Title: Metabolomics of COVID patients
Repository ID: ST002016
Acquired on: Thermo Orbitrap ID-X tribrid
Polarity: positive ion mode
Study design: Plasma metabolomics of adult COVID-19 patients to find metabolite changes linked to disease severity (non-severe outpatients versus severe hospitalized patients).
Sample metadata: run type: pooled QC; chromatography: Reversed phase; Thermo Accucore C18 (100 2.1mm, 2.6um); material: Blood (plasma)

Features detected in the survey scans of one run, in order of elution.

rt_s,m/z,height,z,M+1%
162,251.1060,7.3e5,1,11
162,235.0853,4.2e5,-,-
162,148.9758,1.6e5,-,-
162,234.0797,1.6e5,-,-
163,226.0936,7.8e5,1,12
163,155.0815,4.1e5,-,-
163,152.0567,2.9e5,-,-
164,160.0757,1.8e6,1,9
164,160.0605,1.2e6,-,-
164,271.0926,5.8e5,-,-
164,144.0656,3.9e5,-,-
164,189.0434,1.9e5,-,-
164,357.0082,1.7e5,-,-
164,293.0884,8.1e5,-,-
164,244.0141,4.0e5,-,-
164,177.1022,2.4e5,-,-
164,227.0663,1.8e5,-,-
164,101.0086,1.6e5,-,-
165,343.3390,1.1e6,-,-
165,104.9483,1.6e5,-,-
166,154.0498,1.4e6,1,8
166,293.1078,7.6e5,-,-
166,262.0381,6.1e5,-,-
166,98.9844,1.3e6,-,-
166,79.0215,8.5e5,-,-
166,134.9587,5.2e5,-,-
166,190.1438,2.8e5,-,-
166,217.1183,2.5e5,-,-
167,160.0604,1.0e6,-,-
167,168.0655,3.1e5,-,-
167,447.9723,1.6e5,-,-
167,240.0728,1.5e5,-,-
167,235.0858,4.2e5,-,-
167,136.0394,2.8e5,-,-
168,187.0577,3.2e5,-,-
168,79.0215,7.5e5,-,-
168,293.0903,5.5e5,-,-
168,245.1496,4.5e5,-,-
168,288.1444,2.5e5,-,-
168,462.1756,2.4e5,1,32
168,106.9639,1.8e5,-,-
169,151.0965,9.3e5,-,-
169,101.0599,5.1e5,-,-
169,136.9542,2.1e5,-,-
169,162.0583,2.0e5,-,-
169,189.0524,2.0e5,-,-
170,116.9861,1.3e6,-,-
170,235.0492,6.7e5,1,10
170,220.0210,4.8e5,-,-
170,235.0853,4.0e5,-,-
170,89.0599,2.8e5,-,-
170,94.0653,1.9e6,-,-
170,134.0449,3.0e5,-,-
170,237.0182,2.0e5,-,-
170,175.0478,1.6e5,-,-
171,153.0692,2.8e5,-,-
171,153.0681,2.0e5,-,-
171,235.0980,6.7e5,-,-
171,118.0652,2.2e5,-,-
171,210.0892,1.6e5,-,-
171,293.1163,1.5e5,-,-
172,136.0758,1.4e6,1,11
172,98.9844,1.2e6,-,-
172,224.1282,8.3e5,1,11
172,146.0601,6.6e5,1,14
172,163.0866,4.9e5,1,15
172,120.0445,3.7e5,-,-
172,174.0550,2.6e5,1,20
172,180.1019,2.5e5,-,-
172,150.0550,2.4e5,-,-
172,147.1129,1.7e5,-,-
172,102.0551,1.3e6,-,-
172,79.0215,8.1e5,-,-
172,84.0446,5.9e5,-,-
172,347.0126,5.5e5,-,-
172,416.1105,1.7e5,-,-
174,160.0968,3.5e5,-,-
174,116.9861,1.3e6,-,-
174,276.1443,7.4e5,1,15
174,219.1340,4.7e5,-,-
175,294.1548,5.6e5,1,16
175,98.0603,1.7e5,-,-
175,371.1448,1.7e5,-,-
175,257.1133,1.6e6,1,12
175,195.0652,8.3e5,1,11
175,88.9528,1.7e5,-,-
176,184.0605,6.4e5,1,13
176,235.0996,5.0e5,-,-
177,189.0435,1.2e6,-,-
177,293.0905,6.6e5,-,-
177,88.0759,5.2e5,-,-
177,144.0405,2.5e5,-,-
177,138.0429,2.5e5,-,-
177,161.0823,2.0e5,-,-
177,102.0552,1.3e6,-,-
177,123.0554,5.0e5,-,-
177,307.1066,2.3e5,-,-
178,141.0523,1.2e6,-,-
178,235.1010,4.2e5,-,-
178,220.9956,3.1e5,-,-
178,87.0807,2.5e5,-,-
178,321.0859,2.2e5,-,-
178,221.0334,2.1e5,-,-
178,189.0636,1.8e5,-,-
178,235.1031,1.6e5,-,-
178,275.0806,1.5e5,-,-
178,293.0888,6.7e5,-,-
178,235.0855,3.9e5,-,-
178,254.1613,2.5e5,-,-
178,252.1232,1.6e5,-,-
179,293.1084,6.3e5,-,-
179,326.0872,3.7e5,-,-
179,293.1109,3.5e5,-,-
179,522.0891,2.1e5,-,-
179,119.0817,1.7e5,-,-
179,293.1172,1.6e5,-,-
179,284.1494,2.4e5,-,-
181,202.1439,2.0e5,-,-
181,121.0779,8.9e5,-,-
182,102.0462,2.6e5,-,-
182,108.0527,1.9e5,-,-
182,94.0415,8.3e5,-,-
182,121.0649,4.7e5,-,-
182,316.0965,4.0e5,-,-
182,166.6827,3.0e5,-,-
182,165.4930,2.6e5,-,-
183,95.0493,2.1e6,-,-
183,79.0544,1.4e6,-,-
183,511.0887,1.0e6,1,25
183,93.0701,7.8e5,-,-
183,188.0682,7.7e5,-,-
183,250.0388,4.3e5,-,-
183,119.0731,3.9e5,-,-
183,135.0805,3.1e5,-,-
183,118.0652,3.1e5,-,-
183,453.0831,2.9e5,-,-
183,220.0639,2.7e5,-,-
183,165.0787,2.6e5,-,-
183,331.0542,2.4e5,-,-
183,104.0619,1.9e5,-,-
183,91.0544,1.4e6,-,-
183,77.0387,6.4e5,-,-
183,109.0650,4.4e5,-,-
183,148.0757,3.7e5,-,-
183,257.0745,3.4e5,-,-
183,331.1656,2.3e5,-,-
183,502.0941,1.5e5,-,-
183,173.5361,1.5e5,-,-
184,167.0834,1.5e6,1,13
184,279.1013,4.8e5,-,-
184,664.3476,2.7e5,-,-
184,73.8163,1.9e5,-,-
184,204.0867,1.8e5,-,-
184,324.1557,5.2e5,-,-
184,447.1070,5.0e5,-,-
184,102.0466,3.5e5,-,-
185,77.0388,3.6e5,-,-
185,250.1287,3.0e5,-,-
185,105.0701,2.4e5,-,-
185,234.1087,2.2e5,-,-
186,217.1184,4.5e5,-,-
186,384.1223,2.6e5,-,-
186,199.1078,3.4e5,-,-
187,124.0758,3.1e5,-,-
187,230.1387,2.6e5,-,-
188,131.0856,2.6e5,-,-
188,116.9861,1.4e6,-,-
188,270.1701,3.9e5,-,-
188,122.0965,2.1e5,-,-
189,102.0552,1.3e6,-,-
189,293.1079,7.0e5,-,-
189,144.0656,1.7e5,-,-
189,364.0987,1.6e5,-,-
189,189.1234,2.1e5,-,-
190,221.0049,4.1e5,-,-
190,367.9912,2.7e5,-,-
190,165.0659,1.6e5,-,-
190,369.0248,1.5e5,-,-
190,208.1003,4.1e5,-,-
190,74.0603,1.6e5,-,-
190,235.0812,1.5e5,-,-
191,116.9861,1.6e6,-,-
191,271.0926,8.4e5,1,13
192,293.0882,6.8e5,-,-
192,180.1383,6.6e5,1,13
192,263.0875,6.4e5,-,-
192,235.0835,2.1e5,-,-
192,148.9758,1.7e5,-,-
192,235.0854,4.7e5,-,-
192,190.0904,3.7e5,-,-
193,493.1816,9.3e5,1,26
193,384.0224,2.2e5,-,-
193,241.0932,2.6e5,-,-
193,384.0601,1.7e5,-,-
194,345.1292,8.9e5,1,18
194,347.0761,7.0e5,2,48
194,229.1548,2.6e5,-,-
194,504.1823,2.2e5,1,28
194,366.0584,1.9e5,-,-
194,461.1402,1.7e5,-,-
